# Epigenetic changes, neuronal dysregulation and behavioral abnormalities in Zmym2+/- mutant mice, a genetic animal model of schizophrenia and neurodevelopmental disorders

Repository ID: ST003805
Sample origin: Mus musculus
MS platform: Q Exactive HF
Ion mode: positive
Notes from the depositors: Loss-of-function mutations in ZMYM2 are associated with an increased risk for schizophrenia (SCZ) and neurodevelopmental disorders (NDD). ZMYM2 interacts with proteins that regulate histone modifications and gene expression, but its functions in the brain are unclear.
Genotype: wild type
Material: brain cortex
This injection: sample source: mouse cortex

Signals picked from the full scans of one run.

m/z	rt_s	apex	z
163.112	119	4.7e5	-
183.138	119	3.2e5	-
415.389	119	2.8e5	1
395.363	119	3.3e5	-
284.295	119	3.1e5	-
758.613	120	3.6e5	1
170.118	120	1.6e6	-
350.326	120	4.5e5	1
280.263	120	3.8e5	1
399.394	120	3.5e5	1
760.629	120	2.6e6	1
397.379	120	8.9e5	1
249.206	120	7.9e5	1
256.263	120	6.5e5	1
228.232	120	6.3e5	-
530.348	120	6.1e5	-
581.550	120	6.1e5	1
375.321	120	3.2e5	-
367.320	120	3.2e5	-
563.540	120	3.0e5	-
788.661	120	2.8e5	-
278.248	121	2.8e5	-
153.091	121	1.0e6	1
142.123	121	6.0e5	-
341.305	121	5.9e5	1
135.081	121	4.8e5	-
319.284	121	4.0e5	1
732.598	121	3.6e5	1
152.107	121	3.4e5	-
188.128	121	2.3e6	1
339.289	121	1.8e6	1
266.211	121	1.5e6	1
155.107	121	1.1e6	-
314.277	121	7.1e5	-
158.154	121	7.0e5	-
384.311	121	6.0e5	-
577.519	121	4.5e5	1
125.096	121	4.4e5	-
280.227	121	3.4e5	-
291.253	121	2.8e5	-
